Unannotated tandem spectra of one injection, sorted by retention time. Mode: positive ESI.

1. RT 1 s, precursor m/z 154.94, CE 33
(95.03,26); (108.01,21); (109.01,117); (110.00,52); (121.86,30)
(122.83,27); (125.85,36); (127.04,29); (135.80,493); (136.81,1000)
(137.90,69); (155.07,55)

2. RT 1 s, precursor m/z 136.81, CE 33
(118.94,1000); (136.79,32)

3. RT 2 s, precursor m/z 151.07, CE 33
(88.89,20); (107.18,25); (108.98,24); (122.10,83); (123.02,393)
(124.07,62); (131.78,194); (132.78,1000); (150.93,191)

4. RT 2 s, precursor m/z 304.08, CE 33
(199.25,177); (285.14,21); (286.29,153); (286.95,1000)

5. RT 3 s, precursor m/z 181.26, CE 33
(132.08,36); (133.09,593); (134.04,1000); (135.03,333); (136.07,41)
(148.95,21); (162.07,60); (162.95,226); (163.97,61)

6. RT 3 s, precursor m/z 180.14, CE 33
(122.99,41); (132.14,91); (133.06,718); (134.08,872); (135.08,161)
(146.88,61); (150.99,33); (152.02,27); (160.93,109); (161.93,151)
(163.00,1000); (180.09,22)

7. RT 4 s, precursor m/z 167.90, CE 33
(83.94,29); (84.96,25); (107.05,35); (109.16,22); (120.90,626)
(121.97,329); (122.95,99); (125.07,49); (125.97,23); (129.92,27)
(130.98,58); (131.90,43); (134.88,112); (136.08,38); (139.01,227)
(140.10,249); (148.36,68); (149.12,743); (149.96,1000); (151.12,896)
(167.98,49)

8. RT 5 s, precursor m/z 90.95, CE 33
(60.93,10); (61.93,11); (72.78,179); (90.92,1000)

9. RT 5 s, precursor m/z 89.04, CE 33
(60.92,160); (70.95,8); (88.88,1000)

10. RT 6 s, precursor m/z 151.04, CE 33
(88.92,52); (105.01,38); (106.85,67); (108.92,78); (122.06,140)
(123.00,1000); (124.04,145); (131.82,610); (132.85,506); (133.98,38)
(150.98,327)

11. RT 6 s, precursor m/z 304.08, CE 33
(111.08,25); (199.07,221); (285.29,22); (286.33,156); (287.01,1000)

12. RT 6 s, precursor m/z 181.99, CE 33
(133.09,472); (134.03,1000); (135.07,439); (136.11,49); (161.99,36)
(163.09,80); (163.89,239); (165.08,41)

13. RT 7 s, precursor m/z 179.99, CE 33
(122.99,51); (132.02,118); (132.98,558); (134.01,409); (135.07,149)
(136.88,25); (146.90,53); (150.98,82); (152.02,33); (161.00,127)
(161.96,177); (163.07,1000); (180.05,31)

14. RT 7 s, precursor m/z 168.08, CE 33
(121.11,169); (122.00,119); (123.01,49); (134.87,54); (139.08,65)
(140.06,104); (148.95,194); (149.93,1000); (150.97,360); (168.04,23)

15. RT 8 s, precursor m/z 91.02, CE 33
(61.78,17); (72.88,129); (73.97,6); (90.94,1000)

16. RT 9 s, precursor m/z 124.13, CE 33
(67.87,66); (78.84,24); (94.95,30); (106.13,58); (107.04,1000)
(123.89,481)

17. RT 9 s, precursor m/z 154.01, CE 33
(95.02,30); (107.11,52); (109.11,40); (120.94,27); (124.89,54)
(126.01,27); (134.93,213); (135.88,1000); (136.98,36); (153.95,38)

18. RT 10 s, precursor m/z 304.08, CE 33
(199.05,231); (286.31,217); (286.93,1000)

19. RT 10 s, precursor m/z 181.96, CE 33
(133.00,493); (133.96,1000); (134.93,363); (136.03,58); (160.93,20)
(162.01,35); (163.32,121); (163.94,229); (165.09,34)

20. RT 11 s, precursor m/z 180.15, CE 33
(122.95,35); (132.06,97); (133.08,624); (134.06,815); (135.10,192)
(136.24,24); (146.93,24); (150.88,51); (152.07,25); (160.94,102)
(161.99,166); (162.94,1000); (180.13,27)

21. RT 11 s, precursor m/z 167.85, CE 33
(121.01,327); (122.09,177); (123.00,48); (131.87,26); (134.91,83)
(138.85,82); (140.08,137); (148.98,315); (149.92,1000); (150.96,482)
(168.16,20)

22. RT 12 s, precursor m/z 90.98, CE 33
(61.90,14); (72.81,172); (90.93,1000)

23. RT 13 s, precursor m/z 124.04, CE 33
(67.94,70); (78.96,25); (94.89,36); (106.01,41); (106.91,1000)
(123.96,451)

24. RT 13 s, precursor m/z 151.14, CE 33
(88.90,58); (105.00,45); (107.00,63); (108.91,54); (122.14,157)
(123.05,1000); (124.00,161); (131.05,39); (131.79,582); (132.91,407)
(133.87,51); (149.29,26); (151.02,337)

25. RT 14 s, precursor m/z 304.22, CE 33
(198.52,22); (199.15,142); (286.87,1000)

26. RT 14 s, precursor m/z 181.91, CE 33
(133.01,498); (134.06,1000); (135.01,402); (136.09,57); (161.94,26)
(163.01,76); (163.88,237); (164.88,41)

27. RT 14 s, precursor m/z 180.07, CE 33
(122.95,36); (131.96,82); (132.97,558); (134.03,552); (134.99,168)
(147.00,36); (151.03,55); (152.04,28); (160.93,124); (161.86,202)
(163.02,1000); (180.01,22)

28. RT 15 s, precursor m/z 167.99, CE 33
(108.74,29); (120.98,327); (121.91,192); (123.02,41); (125.03,22)
(130.12,28); (131.28,28); (134.99,62); (139.00,77); (140.11,134)
(149.20,501); (149.93,1000); (151.03,497); (167.85,33)

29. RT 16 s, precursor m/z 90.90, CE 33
(61.95,24); (72.84,161); (73.95,9); (90.85,1000)

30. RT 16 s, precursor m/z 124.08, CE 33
(67.77,57); (78.88,21); (106.89,1000); (123.91,482)

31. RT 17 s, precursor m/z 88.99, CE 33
(60.92,179); (71.01,8); (88.83,1000)

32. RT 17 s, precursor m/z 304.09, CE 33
(198.98,173); (285.69,56); (286.88,1000)

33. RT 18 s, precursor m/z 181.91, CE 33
(133.12,582); (134.03,1000); (135.08,391); (136.06,54); (148.97,25)
(161.98,27); (163.01,82); (163.97,272); (165.05,48)

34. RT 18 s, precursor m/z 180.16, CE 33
(123.03,38); (131.98,82); (133.00,659); (133.92,863); (134.98,204)
(146.97,24); (150.95,42); (152.04,22); (161.04,92); (162.01,153)
(162.99,1000); (179.82,30)

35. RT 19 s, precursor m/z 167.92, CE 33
(106.98,31); (121.02,420); (121.92,232); (122.86,66); (124.98,23)
(129.99,27); (131.07,36); (134.93,49); (136.03,23); (139.02,97)
(140.04,178); (140.96,23); (149.03,452); (149.97,1000); (151.08,616)

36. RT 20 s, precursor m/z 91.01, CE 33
(60.96,7); (61.97,16); (72.74,140); (90.87,1000)

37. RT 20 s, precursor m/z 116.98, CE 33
(58.86,41); (60.89,348); (68.95,25); (70.02,69); (71.04,50)
(71.92,66); (72.91,23); (73.99,89); (74.93,56); (81.01,21)
(83.88,1000); (84.94,246); (86.94,48); (87.89,148); (88.87,62)
(97.82,173); (98.83,523); (99.92,148); (116.96,825)

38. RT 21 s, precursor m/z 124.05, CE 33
(67.92,58); (78.87,28); (95.02,30); (106.95,1000); (123.94,523)

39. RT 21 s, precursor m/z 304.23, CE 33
(198.52,27); (199.17,160); (285.63,45); (286.43,330); (287.04,1000)

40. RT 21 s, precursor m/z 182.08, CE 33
(104.95,31); (133.08,494); (134.05,1000); (135.04,417); (136.04,69)
(160.88,27); (162.09,39); (163.01,67); (163.88,296); (165.04,69)

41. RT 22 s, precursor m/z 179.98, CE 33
(123.00,56); (132.02,111); (133.00,570); (134.07,436); (135.10,118)
(146.92,29); (150.92,51); (152.12,30); (160.93,137); (161.83,161)
(163.01,1000); (180.05,32)

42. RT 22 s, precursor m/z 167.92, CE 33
(107.08,26); (120.86,366); (122.06,178); (122.94,58); (124.94,23)
(130.04,20); (130.94,20); (132.02,22); (135.06,51); (138.98,115)
(140.04,125); (149.12,502); (149.88,1000); (151.03,549); (167.92,38)

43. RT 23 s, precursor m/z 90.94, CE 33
(61.79,26); (72.84,145); (90.97,1000)

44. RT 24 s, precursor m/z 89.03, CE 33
(60.78,197); (70.88,12); (88.96,1000)

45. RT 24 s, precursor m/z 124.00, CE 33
(67.82,62); (78.93,20); (95.00,27); (106.90,1000); (123.90,492)

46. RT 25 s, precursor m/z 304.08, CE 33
(111.02,28); (199.10,237); (285.16,31); (286.48,381); (287.08,1000)

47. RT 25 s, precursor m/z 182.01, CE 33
(104.98,25); (132.98,480); (134.06,1000); (135.04,398); (136.04,54)
(161.87,35); (163.04,57); (163.93,211); (164.99,46)

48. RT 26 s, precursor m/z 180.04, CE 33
(122.99,39); (132.04,87); (133.03,445); (133.95,445); (135.03,135)
(146.92,23); (151.05,52); (152.02,22); (161.04,106); (162.04,156)
(163.11,1000)

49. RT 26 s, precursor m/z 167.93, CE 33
(84.94,23); (107.08,28); (121.01,364); (122.01,181); (123.10,55)
(130.91,22); (131.83,26); (134.72,49); (135.96,20); (139.05,124)
(139.94,157); (148.96,287); (149.91,1000); (151.01,603); (168.00,47)

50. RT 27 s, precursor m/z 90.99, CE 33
(73.02,127); (90.82,1000)

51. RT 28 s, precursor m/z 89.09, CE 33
(60.90,143); (70.90,11); (88.85,1000)

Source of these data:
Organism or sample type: Nicotiana tabacum
Strain: White Burley
Material: leaf
Method: LC-MS positive ion mode, Thermo LTQ
Data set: M-CMV infected Nicotiana tabacum
